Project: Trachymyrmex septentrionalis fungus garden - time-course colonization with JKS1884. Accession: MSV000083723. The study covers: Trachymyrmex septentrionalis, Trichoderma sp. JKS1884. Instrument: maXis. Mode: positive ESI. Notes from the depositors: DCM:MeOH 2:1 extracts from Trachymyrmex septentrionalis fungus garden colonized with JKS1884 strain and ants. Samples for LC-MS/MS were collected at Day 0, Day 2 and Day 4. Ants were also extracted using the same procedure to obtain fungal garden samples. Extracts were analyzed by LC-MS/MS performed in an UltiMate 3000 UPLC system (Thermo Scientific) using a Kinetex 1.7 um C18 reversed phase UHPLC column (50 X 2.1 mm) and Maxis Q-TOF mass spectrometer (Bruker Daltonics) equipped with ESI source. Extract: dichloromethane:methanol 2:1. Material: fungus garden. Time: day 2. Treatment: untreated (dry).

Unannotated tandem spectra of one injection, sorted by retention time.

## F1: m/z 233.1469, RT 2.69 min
M/Z,I %
110.0760,100.0
220.1123,35.2
116.0741,34.9
223.1542,34.0
166.0612,28.2
178.1360,27.8
176.1225,25.4
191.1434,20.5
164.1215,19.9
120.0856,14.4

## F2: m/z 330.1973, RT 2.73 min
M/Z,I %
237.1353,100.0
166.0626,48.8
261.1344,40.1
110.0761,37.6
279.1441,29.8
233.1408,27.3
213.1254,23.3
209.1405,21.9
220.1071,21.8
251.1491,18.7

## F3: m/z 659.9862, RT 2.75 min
M/Z,I %
310.1760,100.0
213.1236,25.5
350.2183,13.5
311.1773,12.1
376.1995,10.0
237.1312,9.9
195.1147,9.8
423.2654,7.5
166.0692,6.2
351.2259,4.7

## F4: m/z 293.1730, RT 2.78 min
M/Z,I %
293.1734,100.0
275.1632,11.8
202.1073,9.5
145.0493,6.8
110.0774,4.7
276.1649,4.2
136.0786,3.7
103.0611,3.7
159.0974,3.4
145.1093,3.0

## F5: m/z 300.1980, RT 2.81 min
M/Z,I %
144.1042,100.0
216.1256,47.2
202.1087,38.6
245.1495,23.7
143.1191,16.2
145.0533,15.1
159.0697,13.7
116.1118,8.2
203.1124,8.1
171.1168,8.0

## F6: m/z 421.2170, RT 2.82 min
M/Z,I %
262.1296,100.0
133.0522,49.9
144.1048,35.9
244.1194,23.4
263.1289,9.1
130.0903,5.1
98.1016,5.1
216.1250,4.5
161.0433,3.4
220.0980,3.4

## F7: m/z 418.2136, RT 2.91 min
M/Z,I %
258.0886,100.0
259.0927,17.4
262.1300,15.3
213.1230,14.1
248.1081,11.0
244.1175,9.9
376.1962,9.6
110.0770,9.6
220.1106,9.6
413.1623,9.3

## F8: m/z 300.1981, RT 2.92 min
M/Z,I %
202.1086,100.0
216.1238,77.0
123.1207,56.8
102.0973,39.3
159.0684,32.3
145.0542,31.4
143.1218,29.3
245.1496,13.5
239.0860,12.8
132.1050,10.4

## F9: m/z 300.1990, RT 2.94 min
M/Z,I %
202.1091,100.0
216.1238,68.3
102.0969,31.2
123.1205,31.2
159.0673,20.5
203.1104,16.4
239.0867,14.9
193.1406,11.9
143.1219,11.2
145.0503,10.8

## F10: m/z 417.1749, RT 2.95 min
M/Z,I %
258.0871,100.0
234.1128,20.7
259.0940,18.5
178.0526,14.1
235.1159,7.5
213.1270,5.4
248.1149,5.1
216.1246,4.1
187.1042,4.1
110.0738,3.9

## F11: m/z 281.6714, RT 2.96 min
M/Z,I %
237.1361,100.0
209.1394,45.0
202.1087,33.3
220.1054,30.3
166.0641,29.6
110.0744,29.0
116.0778,20.2
238.1334,16.4
120.0847,15.6
233.1324,14.8

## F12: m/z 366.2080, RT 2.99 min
M/Z,I %
208.0998,100.0
309.1514,40.8
171.1517,26.1
148.0758,23.5
199.1450,23.1
166.0615,22.2
116.0733,19.7
144.1051,19.6
279.1466,19.6
220.1076,18.1

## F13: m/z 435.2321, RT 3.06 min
M/Z,I %
133.0531,100.0
276.1443,77.5
258.1303,19.6
234.1149,18.2
277.1520,9.2
245.1483,7.1
178.0528,7.0
161.0458,6.7
144.1043,6.5
235.1126,5.1

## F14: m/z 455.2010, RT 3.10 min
M/Z,I %
178.0879,100.0
296.1126,80.2
132.0844,62.2
200.1391,21.7
278.1028,17.3
297.1157,14.6
179.0934,11.9
133.0872,9.4
228.1340,6.9
120.0857,6.7

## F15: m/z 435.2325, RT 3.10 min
M/Z,I %
276.1440,100.0
133.0535,87.3
258.1328,25.2
144.1051,16.7
277.1479,13.9
234.1123,9.7
98.1015,7.8
132.0680,7.6
161.0468,6.5
435.2348,5.1

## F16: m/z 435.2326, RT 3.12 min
M/Z,I %
133.0534,100.0
276.1453,76.1
258.1348,27.6
144.1054,19.0
277.1478,8.9
201.1253,6.0
98.1005,4.7
259.1356,3.8
134.0597,3.7
161.0455,3.7

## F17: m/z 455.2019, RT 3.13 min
M/Z,I %
178.0884,100.0
296.1126,76.6
132.0839,63.2
200.1429,20.5
179.0922,19.7
278.1008,16.8
120.0850,13.7
297.1190,12.9
133.0850,9.5
344.1316,7.3

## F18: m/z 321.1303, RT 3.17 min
M/Z,I %
321.1294,100.0
160.0996,36.0
159.0959,28.0
144.0841,21.8
159.1207,16.9
132.0869,15.1
201.1293,10.7
171.0656,9.2
160.1227,9.1
170.0643,8.8

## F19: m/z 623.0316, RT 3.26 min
M/Z,I %
540.0059,100.0
623.0320,93.9
477.9888,38.3
558.0150,35.0
393.9700,24.4
475.9923,22.1
455.9859,19.8
413.9761,14.3
415.9718,12.8
331.9526,12.7

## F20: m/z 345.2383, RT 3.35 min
M/Z,I %
114.1322,100.0
173.1305,38.5
175.1195,24.2
233.1647,22.9
120.0854,22.7
185.1018,11.1
288.2016,9.9
115.1373,8.0
105.0736,6.9
261.1638,6.8

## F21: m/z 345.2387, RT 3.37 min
M/Z,I %
114.1324,100.0
233.1648,26.2
120.0841,16.7
175.1197,13.8
185.1051,9.5
261.1576,8.4
115.1361,7.3
288.2033,6.6
271.1754,4.7
234.1699,3.1

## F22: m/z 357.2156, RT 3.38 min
M/Z,I %
216.1245,100.0
202.1100,48.2
159.0670,27.9
114.1324,15.2
227.1370,13.5
123.1177,12.4
143.0968,11.8
217.1275,10.8
115.0424,10.6
175.1179,9.5

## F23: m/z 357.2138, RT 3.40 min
M/Z,I %
216.1241,100.0
202.1104,30.7
114.1328,24.3
145.0534,18.0
159.0658,17.4
199.1827,14.0
203.1132,13.3
123.1203,9.5
227.1800,9.3
217.1250,9.2

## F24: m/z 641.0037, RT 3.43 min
M/Z,I %
602.0222,100.0
213.1243,25.5
603.0282,18.7
601.9720,13.5
622.0272,10.4
268.1786,10.1
199.1154,9.6
129.1100,9.1
229.1599,8.6
293.1055,8.1

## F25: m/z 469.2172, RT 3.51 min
M/Z,I %
133.0527,100.0
310.1306,74.1
132.0837,49.3
120.0843,28.3
292.1219,27.9
178.0839,12.5
161.0352,11.3
105.0761,11.0
291.1761,10.5
467.2206,10.0

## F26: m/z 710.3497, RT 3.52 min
M/Z,I %
385.1516,100.0
248.0923,98.5
220.0969,61.6
213.1224,45.6
498.2314,44.5
386.1531,33.9
357.1540,23.1
387.1538,13.9
499.2402,11.1
249.0925,9.9

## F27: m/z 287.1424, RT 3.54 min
M/Z,I %
216.1063,100.0
184.1350,30.3
217.1088,12.2
285.2032,9.9
170.1017,6.6
107.0904,5.3
185.1349,4.9
218.1028,4.9
159.0835,4.7
133.1034,4.3

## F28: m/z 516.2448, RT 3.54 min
M/Z,I %
220.0980,100.0
221.1017,17.4
248.0955,14.8
114.1322,3.4
166.0500,2.5
234.1105,2.1
213.1263,2.1
367.1328,1.9
205.1023,1.8
178.0493,1.6

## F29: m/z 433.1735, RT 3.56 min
M/Z,I %
433.1721,100.0
202.1080,15.0
258.0222,14.2
177.0523,9.1
326.0678,7.8
344.0779,7.0
120.0862,6.9
147.1184,6.8
418.1679,6.7
116.0790,6.5

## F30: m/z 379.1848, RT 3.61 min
M/Z,I %
220.0984,100.0
234.1109,24.2
178.0526,19.8
166.0520,11.8
221.1026,9.4
222.0790,6.5
220.0615,5.6
147.0423,4.5
204.0649,4.0
231.0963,3.7

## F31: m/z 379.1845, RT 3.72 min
M/Z,I %
234.1126,100.0
178.0519,65.8
192.0663,14.0
235.1192,10.6
222.0369,9.9
179.0569,9.4
175.0766,5.1
159.0872,4.7
190.0585,4.4
121.0688,4.4

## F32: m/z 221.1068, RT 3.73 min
M/Z,I %
177.0544,100.0
145.0311,88.2
117.0369,40.6
149.0628,34.0
135.0499,16.5
134.0367,14.8
178.0674,11.8
119.0523,10.0
161.1340,9.8
136.0543,9.4

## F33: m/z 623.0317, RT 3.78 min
M/Z,I %
540.0059,100.0
623.0326,91.1
477.9890,39.2
558.0162,34.4
393.9695,25.4
475.9932,22.2
455.9865,19.4
413.9757,15.0
415.9716,14.0
331.9530,12.7

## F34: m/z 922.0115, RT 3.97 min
M/Z,I %
922.0130,100.0
919.3747,17.1
303.1169,12.0
234.1138,9.4
767.3133,8.7
415.1861,8.3
177.0553,7.7
503.1742,6.2
622.0363,6.1
441.2499,5.2

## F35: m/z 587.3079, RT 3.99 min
M/Z,I %
213.1246,100.0
234.1128,74.5
262.1079,30.3
214.1282,15.9
235.1166,13.5
116.0742,12.0
263.1140,6.1
232.0959,5.9
178.0520,5.9
558.0166,4.2

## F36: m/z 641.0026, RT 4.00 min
M/Z,I %
602.0223,100.0
277.1826,24.1
177.0571,17.8
603.0228,14.8
604.0295,14.0
622.0455,14.0
641.0037,12.9
638.3007,12.5
327.1668,12.1
277.1336,11.3

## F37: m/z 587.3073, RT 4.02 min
M/Z,I %
213.1244,100.0
234.1122,60.4
262.1086,40.2
214.1293,19.4
558.0091,10.7
235.1122,7.6
116.0749,6.7
114.1331,6.6
263.1096,6.6
178.0549,5.5

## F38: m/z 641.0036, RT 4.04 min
M/Z,I %
602.0205,100.0
621.9627,22.8
603.0272,21.1
546.2231,18.0
638.2936,15.1
177.0590,14.7
637.9813,14.7
145.0516,14.3
144.0782,14.1
183.1422,13.8

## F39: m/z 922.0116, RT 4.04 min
M/Z,I %
922.0123,100.0
919.3723,24.0
920.3828,19.2
177.0558,5.0
504.1764,4.9
374.2023,4.8
906.2502,4.8
356.1411,4.5
301.1413,4.1
767.3497,4.1

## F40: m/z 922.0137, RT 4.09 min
M/Z,I %
922.0154,100.0
919.3734,15.2
920.3698,10.1
215.1113,4.3
879.9817,4.1
370.2081,4.0
225.1160,3.8
177.0550,3.7
279.1688,3.7
233.1180,3.5

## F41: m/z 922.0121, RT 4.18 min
M/Z,I %
922.0155,100.0
303.1212,91.2
644.0189,29.7
304.1208,9.9
325.0962,5.0
919.3768,4.6
356.1283,4.2
918.3780,3.9
789.9926,3.8
443.1595,3.7

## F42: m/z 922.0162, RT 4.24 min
M/Z,I %
922.0114,100.0
303.1188,13.0
542.2571,4.8
213.1250,4.7
291.1315,4.5
629.1566,4.4
182.0881,4.3
503.5416,4.3
918.4700,4.3
643.9987,4.2

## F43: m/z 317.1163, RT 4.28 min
M/Z,I %
189.0564,100.0
129.0735,61.7
171.1189,49.7
207.0930,39.0
175.0756,37.1
215.0711,35.2
131.0886,31.5
217.1220,30.8
117.0759,30.6
143.0884,29.7

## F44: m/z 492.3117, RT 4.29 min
M/Z,I %
114.1314,100.0
100.1190,27.6
455.2503,14.0
221.0758,12.9
222.0832,9.9
199.1170,9.8
206.1019,8.7
302.2195,8.6
283.1827,8.5
233.1691,7.5

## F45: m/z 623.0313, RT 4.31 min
M/Z,I %
540.0065,100.0
623.0329,98.8
477.9887,40.1
558.0164,34.0
475.9941,23.4
455.9870,22.0
393.9707,20.4
413.9764,14.5
415.9726,13.3
541.0081,12.5

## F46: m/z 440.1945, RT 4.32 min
M/Z,I %
177.0571,100.0
145.0315,28.1
325.1040,21.1
178.0626,10.4
326.1087,9.5
338.2302,7.0
293.0823,6.7
149.0611,6.3
351.0917,5.5
298.1960,5.3

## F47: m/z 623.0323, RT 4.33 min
M/Z,I %
540.0065,100.0
623.0322,96.6
477.9888,40.8
558.0168,34.0
475.9926,24.4
393.9703,22.6
455.9875,20.0
413.9751,15.8
415.9733,15.5
331.9537,11.7

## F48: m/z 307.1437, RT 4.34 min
M/Z,I %
147.0472,100.0
144.0833,31.3
148.0506,17.6
119.0536,17.3
145.0842,3.1
180.1292,2.6
229.0936,2.4
159.0985,2.2
163.1137,2.1
157.1035,2.1

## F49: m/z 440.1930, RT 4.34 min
M/Z,I %
177.0570,100.0
145.0307,36.9
325.1016,25.6
351.0892,16.0
338.2304,9.3
178.0565,8.0
326.1084,6.8
293.0786,6.6
298.1961,5.8
117.0398,5.6

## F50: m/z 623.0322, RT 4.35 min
M/Z,I %
623.0313,100.0
540.0053,99.8
477.9895,37.1
558.0156,29.6
393.9693,18.9
475.9939,18.5
455.9873,17.7
415.9724,13.8
413.9774,13.0
331.9529,10.9

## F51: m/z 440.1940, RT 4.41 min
M/Z,I %
177.0568,100.0
145.0311,37.2
308.0673,14.8
351.0825,11.1
178.0631,10.5
117.0383,6.0
149.0632,4.6
325.1023,3.9
422.1599,3.5
353.1006,2.8

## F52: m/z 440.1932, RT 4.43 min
M/Z,I %
177.0572,100.0
145.0309,42.4
178.0630,10.3
308.0684,10.2
351.0885,9.9
422.1596,8.5
149.0685,7.9
175.0366,5.2
265.0632,4.6
423.1565,4.6

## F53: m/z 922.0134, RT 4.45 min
M/Z,I %
922.0137,100.0
595.7767,8.3
302.0170,7.5
173.1119,6.5
502.2419,6.1
276.1275,6.0
882.5734,5.8
167.0689,5.7
427.1366,5.7
369.2063,5.6

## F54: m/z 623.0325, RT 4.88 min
M/Z,I %
540.0052,100.0
623.0315,97.6
477.9882,36.1
558.0163,30.9
393.9706,21.9
475.9931,20.2
455.9867,19.7
415.9712,14.2
331.9535,12.9
413.9745,12.6

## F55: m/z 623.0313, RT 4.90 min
M/Z,I %
540.0057,100.0
623.0320,99.0
477.9891,37.4
558.0165,33.6
475.9921,24.7
393.9698,21.7
455.9870,19.0
413.9769,16.7
541.0090,14.3
415.9710,12.9

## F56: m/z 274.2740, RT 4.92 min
M/Z,I %
274.2733,100.0
256.2646,17.7
106.0917,5.8
230.2489,2.8
257.2675,1.5
102.0965,1.4
146.1068,1.2
104.0748,0.9
107.0905,0.8
103.0625,0.7

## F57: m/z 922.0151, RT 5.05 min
M/Z,I %
922.0128,100.0
199.0759,9.5
138.9128,7.3
275.1696,6.5
883.4474,5.7
135.1208,5.4
120.0812,5.1
564.0186,5.0
649.0065,5.0
502.2093,5.0

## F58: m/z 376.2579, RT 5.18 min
M/Z,I %
376.2580,100.0
302.1857,29.0
292.2014,24.2
293.1873,17.3
209.1295,15.1
275.1754,8.1
218.1302,6.5
303.1884,5.0
208.1453,3.7
294.1880,2.7

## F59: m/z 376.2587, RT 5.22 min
M/Z,I %
376.2581,100.0
302.1857,38.2
292.2011,34.5
209.1292,28.2
293.1871,19.7
275.1751,13.0
218.1282,9.9
303.1887,6.6
208.1465,6.6
358.2475,4.8

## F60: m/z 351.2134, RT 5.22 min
M/Z,I %
351.2129,100.0
211.0958,51.5
334.9477,8.6
229.2007,7.4
219.9896,6.9
246.0667,6.7
158.0979,6.3
245.0711,6.2
103.0070,5.6
212.1033,5.6

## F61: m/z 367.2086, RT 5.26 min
M/Z,I %
207.1006,100.0
221.1172,14.6
333.2015,9.9
208.1031,7.7
224.1247,6.0
170.1192,4.9
207.0602,3.8
205.1212,3.6
292.2237,3.5
365.1633,3.4

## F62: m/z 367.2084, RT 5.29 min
M/Z,I %
207.0991,100.0
221.1199,16.8
208.1063,16.3
233.1169,12.8
205.1214,10.9
261.1160,7.6
247.0921,7.2
224.1270,6.8
279.1168,6.5
170.1233,5.9

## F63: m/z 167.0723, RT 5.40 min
M/Z,I %
121.0332,100.0
95.0545,37.6
123.0483,21.6
151.0786,15.8
122.0338,14.0
149.0638,13.3
96.0573,5.0
103.0549,4.2
139.0389,3.8
135.0509,3.7

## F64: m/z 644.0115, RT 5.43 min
M/Z,I %
331.1868,100.0
332.1863,19.9
335.2157,19.1
602.0262,13.0
644.0157,11.8
437.1834,9.0
230.1383,8.1
333.1879,7.3
365.1660,7.2
336.2384,6.4

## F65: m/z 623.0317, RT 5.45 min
M/Z,I %
623.0327,100.0
540.0059,94.3
477.9883,36.0
558.0168,32.6
393.9690,21.9
475.9934,20.6
455.9868,19.1
413.9756,14.3
415.9731,11.6
331.9531,11.3

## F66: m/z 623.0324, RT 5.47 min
M/Z,I %
623.0324,100.0
540.0057,94.9
477.9892,34.3
558.0159,30.6
393.9689,18.8
455.9879,18.0
475.9930,17.9
415.9716,14.0
541.0072,13.0
413.9754,12.4

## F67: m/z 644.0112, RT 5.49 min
M/Z,I %
335.2198,100.0
644.0101,38.1
331.1867,35.4
286.9877,23.2
602.0213,14.0
438.2084,13.5
336.2265,13.4
332.1881,10.8
642.2762,10.2
333.1974,9.6

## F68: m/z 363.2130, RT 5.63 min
M/Z,I %
217.0986,100.0
218.1035,66.0
245.0932,31.1
153.0389,20.2
246.0989,17.8
188.0717,15.5
107.0552,15.0
363.2141,14.6
148.0803,11.3
219.1084,10.6

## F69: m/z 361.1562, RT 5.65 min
M/Z,I %
217.0982,100.0
218.1044,68.7
153.0417,32.1
245.0921,22.9
107.0553,22.5
188.0703,19.0
160.0813,18.0
148.0765,16.6
159.0613,14.8
246.0999,11.8

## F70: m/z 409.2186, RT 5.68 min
M/Z,I %
251.0896,100.0
149.1344,13.8
252.0946,12.2
233.1133,9.4
265.1031,9.1
217.0880,8.5
349.1680,8.3
343.1903,8.2
238.1936,7.5
212.1185,6.7

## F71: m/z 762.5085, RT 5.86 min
M/Z,I %
762.5121,100.0
184.0769,6.5
617.3860,2.8
544.3406,1.8
151.1111,1.5
572.3047,1.3
568.2176,1.3
205.1167,1.3
632.2324,1.3
365.2570,1.3

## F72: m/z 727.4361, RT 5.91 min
M/Z,I %
257.1131,100.0
370.1977,94.9
455.2507,76.0
631.4130,53.9
201.1618,41.7
369.2098,31.7
441.2331,24.2
356.1789,21.9
632.4156,20.1
270.1442,18.5

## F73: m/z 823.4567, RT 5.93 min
M/Z,I %
257.1127,100.0
370.1967,81.0
455.2493,51.9
369.2132,20.1
342.2037,17.7
371.1983,16.5
456.2488,13.3
258.1164,13.1
270.1436,12.0
284.1615,8.8

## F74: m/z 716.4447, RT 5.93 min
M/Z,I %
257.1127,100.0
370.1963,94.9
455.2489,70.5
409.2790,52.6
369.2119,52.5
324.2274,35.5
201.1609,34.6
284.1619,23.2
342.2021,15.6
371.1996,14.8

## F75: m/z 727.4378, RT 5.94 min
M/Z,I %
257.1142,100.0
370.1970,94.3
455.2472,88.5
631.4176,52.0
201.1605,38.3
369.2128,32.6
371.2006,21.8
456.2560,20.6
632.4187,19.2
270.1448,17.0

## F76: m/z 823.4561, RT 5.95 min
M/Z,I %
257.1133,100.0
370.1998,83.2
369.2110,44.3
455.2465,41.2
256.1276,32.9
258.1176,21.4
342.1993,20.9
371.2023,17.8
128.0734,13.8
454.2735,12.9

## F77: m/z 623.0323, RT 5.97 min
M/Z,I %
540.0059,100.0
623.0319,92.8
477.9893,40.3
558.0157,33.6
475.9946,22.9
393.9708,22.2
455.9869,19.9
413.9765,15.2
415.9721,14.9
331.9526,12.1

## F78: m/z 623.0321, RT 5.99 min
M/Z,I %
623.0317,100.0
540.0057,89.5
477.9880,36.6
558.0165,30.0
475.9928,20.1
455.9871,17.8
393.9715,15.7
413.9771,13.4
415.9717,13.0
331.9544,11.7

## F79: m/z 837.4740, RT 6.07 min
M/Z,I %
544.3365,100.0
485.2639,88.2
271.1306,72.2
384.2114,58.0
146.9850,44.0
469.2652,32.0
339.2877,24.5
545.3404,21.2
385.2130,14.1
486.2674,12.8

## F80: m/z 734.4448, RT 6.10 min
M/Z,I %
370.1969,100.0
455.2479,77.0
257.1122,73.8
215.1764,53.2
645.4280,50.5
270.1461,30.1
646.4362,23.6
369.2094,22.4
456.2498,21.7
384.2223,18.5

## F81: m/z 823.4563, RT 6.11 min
M/Z,I %
257.1134,100.0
370.1978,83.7
455.2491,47.6
371.1957,16.2
258.1145,15.3
284.1563,14.1
456.2503,13.6
342.2002,13.4
369.2134,13.3
457.2527,7.7

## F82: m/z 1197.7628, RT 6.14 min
M/Z,I %
1197.7638,100.0
104.1131,1.7
544.3322,1.5
522.3566,1.2
239.1220,1.2
228.1348,1.0
468.2969,1.0
373.1714,1.0
429.2499,0.9
214.1566,0.9

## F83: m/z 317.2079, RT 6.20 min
M/Z,I %
317.2062,100.0
123.1195,11.6
261.1442,9.1
109.1068,8.8
139.0774,6.7
245.0479,6.5
147.1241,6.3
315.2816,6.1
163.0503,6.0
263.1551,5.9

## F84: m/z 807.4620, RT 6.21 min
M/Z,I %
257.1134,100.0
370.1981,90.5
455.2480,37.7
342.2015,19.8
371.1959,17.9
268.1641,14.5
258.1183,14.3
271.1347,11.5
454.2619,11.0
456.2575,10.3

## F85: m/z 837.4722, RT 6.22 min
M/Z,I %
271.1287,100.0
384.2122,82.5
469.2643,48.4
272.1321,19.4
284.1597,18.2
385.2144,14.3
369.2091,12.9
142.0898,12.0
356.2173,11.9
470.2672,10.9

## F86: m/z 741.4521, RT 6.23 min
M/Z,I %
384.2140,100.0
271.1293,91.5
469.2663,72.7
215.1761,57.5
645.4320,48.8
385.2165,22.8
470.2673,19.2
646.4386,19.0
356.2183,11.7
370.1957,11.3

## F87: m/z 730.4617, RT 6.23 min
M/Z,I %
271.1289,100.0
384.2118,96.1
469.2628,78.4
409.2804,58.1
369.2130,52.6
324.2272,45.6
215.1758,39.9
385.2167,20.2
284.1601,19.6
410.2821,17.9

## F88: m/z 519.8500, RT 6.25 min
M/Z,I %
269.1860,100.0
212.1653,73.2
368.2532,50.8
299.1691,28.4
356.1902,26.0
340.2569,26.0
184.1713,22.4
184.0747,19.0
270.1884,16.4
271.1391,15.7

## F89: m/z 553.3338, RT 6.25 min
M/Z,I %
256.1292,100.0
369.2117,24.6
128.0742,17.8
257.1329,13.9
101.0764,11.1
214.1559,6.1
242.1518,5.3
468.2748,5.1
370.2168,4.7
100.0803,4.6

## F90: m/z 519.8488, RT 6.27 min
M/Z,I %
269.1851,100.0
212.1661,81.2
184.0754,75.5
368.2544,38.3
299.1700,28.6
340.2621,27.6
356.1958,24.0
118.1274,21.3
271.1709,21.2
184.1737,19.1

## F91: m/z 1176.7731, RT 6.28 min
M/Z,I %
568.3332,100.0
553.3339,87.5
483.2819,59.7
554.3337,43.0
468.2805,37.6
569.3404,31.0
409.2787,28.3
384.2098,25.8
484.2859,18.3
369.2128,17.8

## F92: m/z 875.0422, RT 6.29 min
M/Z,I %
512.3071,100.0
612.4062,61.2
413.2383,60.4
300.1561,32.3
725.4188,31.8
381.2478,28.0
513.3096,25.6
839.5363,24.2
608.3747,23.3
296.1963,22.9

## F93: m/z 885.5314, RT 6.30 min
M/Z,I %
512.3098,100.0
413.2391,65.4
300.1541,53.4
513.3120,43.6
634.3843,43.1
498.2882,38.5
725.4296,32.7
414.2470,25.8
861.5259,25.4
282.1451,23.9

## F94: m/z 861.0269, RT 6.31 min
M/Z,I %
440.2495,100.0
612.4074,93.0
667.3781,70.8
355.1959,55.3
613.4091,38.6
381.2468,31.0
441.2524,28.2
668.3796,25.5
256.1295,22.4
823.4677,19.7

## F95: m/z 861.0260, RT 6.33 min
M/Z,I %
440.2497,100.0
612.4069,71.9
355.1960,61.2
667.3788,52.8
381.2493,36.8
613.4110,25.0
256.1297,24.6
441.2515,24.6
296.1971,22.5
442.2641,19.9

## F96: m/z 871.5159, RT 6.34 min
M/Z,I %
648.4042,100.0
440.2496,92.4
634.3915,81.3
296.1967,68.0
355.1961,65.7
498.2913,65.4
612.4089,65.3
869.5836,60.1
381.2480,57.2
256.1281,42.4

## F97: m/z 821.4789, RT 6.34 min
M/Z,I %
271.1295,100.0
384.2118,84.8
270.1436,82.6
469.2657,48.4
383.2273,47.0
468.2816,43.6
268.1645,31.6
272.1325,24.6
169.0994,21.3
470.2711,20.3

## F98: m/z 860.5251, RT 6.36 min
M/Z,I %
626.4239,100.0
440.2497,78.4
653.3618,51.5
355.1975,41.6
627.4266,36.5
381.2484,32.8
809.4565,28.6
296.1966,23.7
724.3986,20.6
509.3089,20.4

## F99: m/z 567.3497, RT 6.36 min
M/Z,I %
270.1452,100.0
142.0895,24.9
383.2268,21.7
271.1484,18.9
101.0771,18.7
214.1565,11.7
242.1504,10.9
114.0949,8.5
482.2966,4.9
341.2134,4.6

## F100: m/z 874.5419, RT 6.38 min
M/Z,I %
498.2916,100.0
413.2388,57.9
725.4225,56.1
612.4067,48.3
296.1971,37.6
300.1564,35.7
381.2488,30.8
648.4097,30.7
839.5422,23.2
355.1956,21.4
